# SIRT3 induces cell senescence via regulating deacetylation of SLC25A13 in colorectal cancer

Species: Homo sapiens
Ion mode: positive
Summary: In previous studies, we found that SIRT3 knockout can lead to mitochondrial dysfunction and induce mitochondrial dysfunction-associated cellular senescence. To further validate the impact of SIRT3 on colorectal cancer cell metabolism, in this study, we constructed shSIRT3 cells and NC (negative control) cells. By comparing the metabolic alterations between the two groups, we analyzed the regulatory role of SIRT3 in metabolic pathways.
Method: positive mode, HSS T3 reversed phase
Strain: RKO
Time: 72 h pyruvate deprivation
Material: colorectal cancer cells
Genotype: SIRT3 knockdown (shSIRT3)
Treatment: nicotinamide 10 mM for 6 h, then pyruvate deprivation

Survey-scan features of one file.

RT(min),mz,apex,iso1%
2.62,141.090,5.4e5,-
2.62,149.081,4.5e5,-
2.62,125.071,4.0e5,-
2.62,158.117,3.3e5,-
2.63,102.055,3.8e6,-
2.63,102.091,3.7e6,-
2.63,90.948,2.4e6,-
2.63,194.117,7.3e5,-
2.63,254.588,5.6e5,-
2.65,119.085,7.1e5,-
2.65,406.143,6.2e5,-
2.65,111.080,5.3e5,-
2.65,151.075,3.5e5,-
2.65,257.246,3.1e5,-
2.66,552.157,4.4e5,-
2.66,196.002,3.6e5,-
2.66,191.971,3.5e5,-
2.68,137.039,2.9e6,-
2.68,137.038,1.1e6,-
2.68,288.094,8.6e5,-
2.68,82.073,5.3e5,-
2.68,113.054,3.6e5,-
2.69,244.128,5.2e5,-
2.69,461.079,4.5e5,-
2.71,364.134,1.6e6,15
2.71,169.122,4.1e5,-
2.71,135.044,4.0e5,-
2.71,155.070,3.9e5,-
2.71,187.107,3.6e5,-
2.72,424.100,1.6e6,-
2.72,228.097,1.0e6,-
2.72,252.108,3.9e5,-
2.72,175.107,3.7e5,-
2.74,137.040,3.6e6,-
2.74,140.070,7.4e5,-
2.74,171.101,3.9e5,-
2.75,520.097,2.0e6,-
2.75,137.034,5.0e5,-
2.75,125.070,4.3e5,-
2.77,137.040,3.9e6,-
2.77,103.039,3.0e6,-
2.77,108.044,1.3e6,-
2.77,219.097,7.8e5,-
2.77,157.085,3.9e5,-
2.78,81.070,4.9e6,-
2.78,243.096,1.1e6,-
2.80,90.948,2.5e6,-
2.80,182.103,1.7e6,-
2.80,155.106,6.8e5,-
2.80,412.136,5.2e5,-
2.80,521.100,4.6e5,-
2.80,550.107,3.2e5,-
2.81,234.096,3.8e6,10
2.81,85.084,2.1e6,-
2.81,197.091,5.5e5,-
2.81,99.531,4.5e5,-
2.81,168.076,3.4e5,-
2.81,365.111,3.0e5,-
2.83,96.841,4.4e5,-
2.83,497.038,3.8e5,-
2.83,219.018,3.7e5,-
2.83,159.064,3.7e5,-
2.83,101.035,3.6e5,-
2.83,76.022,3.4e5,-
2.83,140.033,3.3e5,-
2.83,380.110,3.2e5,-
2.83,164.033,3.1e5,-
2.83,129.018,3.1e5,-
2.84,126.066,8.8e5,-
2.84,215.015,4.7e5,-
2.84,175.118,3.5e5,-
2.85,102.091,3.7e6,4
2.85,137.059,8.2e5,-
2.85,210.060,3.9e5,-
2.85,148.096,3.5e5,-
2.87,81.070,5.1e6,-
2.87,320.089,1.7e6,20
2.87,140.070,6.3e5,-
2.87,181.950,5.8e5,-
2.87,145.122,4.9e5,-
2.87,185.091,3.4e5,-
2.87,161.095,3.1e5,-
2.90,143.958,4.7e5,-
2.90,223.987,4.4e5,-
2.90,90.526,4.2e5,-
2.90,151.111,3.2e5,-
2.91,158.153,8.6e5,-
2.91,127.075,6.0e5,-
2.93,100.076,1.8e6,-
2.93,200.971,6.5e5,-
2.93,205.117,3.2e5,-
2.94,121.064,1.6e6,-
2.94,162.058,6.3e5,-
2.94,420.116,4.9e5,-
2.94,171.137,3.3e5,-
2.96,103.039,2.9e6,-
2.96,311.038,9.1e5,-
2.96,328.104,4.3e5,-
2.96,169.096,3.4e5,-
2.97,233.112,2.7e6,-
2.97,137.096,2.0e6,-
2.97,224.077,1.3e6,-
2.97,373.007,4.4e5,-
2.97,219.173,3.8e5,-
2.97,84.056,3.2e5,-
2.97,137.012,3.2e5,-
2.97,299.256,3.1e5,-
2.97,132.053,3.0e5,-
2.99,137.036,1.6e6,-
2.99,137.057,6.8e5,-
2.99,362.978,3.7e5,-
2.99,225.184,3.4e5,-
2.99,136.038,3.4e5,-
3.00,87.081,2.9e6,-
3.00,110.035,2.3e6,-
3.00,96.841,6.8e5,-
3.00,236.969,5.7e5,-
3.00,296.019,5.3e5,-
3.02,246.976,6.4e5,-
3.02,371.999,6.2e5,-
3.02,275.089,5.3e5,-
3.02,155.056,3.6e5,-
3.02,916.170,3.6e5,-
3.03,235.099,4.2e5,-
3.03,274.971,3.7e5,-
3.05,94.040,1.1e6,-
3.05,127.111,8.3e5,-
3.05,614.158,5.5e5,-
3.05,229.974,5.5e5,-
3.05,391.282,5.0e5,-
3.05,359.999,4.2e5,-
3.05,160.024,4.1e5,-
3.05,231.974,4.0e5,-
3.06,119.035,4.7e6,4
3.06,266.087,4.7e6,16
3.06,744.123,4.1e6,31
3.06,110.035,3.7e6,5
3.06,175.001,3.4e6,-
3.06,274.080,1.7e6,-
3.06,96.841,7.1e5,-
3.06,123.116,4.3e5,-
3.06,135.116,3.4e5,-
3.08,102.055,3.7e6,-
3.08,99.044,2.7e6,-
3.08,253.972,1.2e6,-
3.08,162.075,1.0e6,-
3.08,281.967,7.1e5,-
3.08,390.009,4.9e5,-
3.08,135.044,3.9e5,-
3.09,172.059,1.6e6,-
3.09,129.054,1.2e6,-
3.09,137.033,1.2e6,-
3.09,128.042,9.9e5,-
3.09,83.049,8.4e5,-
3.09,114.091,7.4e5,-
3.09,797.034,5.5e5,79
3.11,206.065,1.1e6,-
3.11,116.107,7.5e5,-
3.11,541.045,6.6e5,-
3.12,126.066,3.5e6,-
3.12,208.063,1.7e6,-
3.12,125.096,5.9e5,-
3.12,138.065,3.1e5,-
3.14,221.153,6.8e5,-
3.14,256.262,4.4e5,-
3.14,175.976,4.2e5,-
3.15,102.091,3.3e6,7
3.15,118.967,5.0e5,-
3.16,126.055,2.1e6,8
3.16,279.158,1.0e6,-
3.16,290.133,8.6e5,-
3.16,131.974,4.9e5,-
3.16,113.096,4.2e5,-
3.16,306.118,4.1e5,-
3.16,189.122,3.4e5,-
3.18,85.029,3.1e6,-
3.18,138.054,2.5e6,-
3.18,248.148,1.0e6,-
3.18,123.080,3.9e5,-
3.19,101.096,4.7e6,-
3.19,97.040,5.1e5,-
3.19,190.106,4.6e5,-
3.21,134.059,6.1e5,-
3.21,129.127,4.8e5,-
3.22,152.070,3.0e6,9
3.22,86.060,2.4e6,-
3.22,171.148,1.9e6,-
3.22,215.080,1.1e6,15
3.22,219.133,6.7e5,-
3.22,280.083,5.6e5,-
3.24,156.076,3.6e6,6
3.24,121.039,3.5e5,-
3.25,138.066,6.2e5,-
3.25,282.099,5.3e5,-
3.25,260.195,3.4e5,-
3.27,298.094,1.2e6,-
3.28,79.055,1.2e6,-
3.28,227.101,7.2e5,-
3.28,646.037,4.0e5,-
3.30,344.089,3.9e5,-
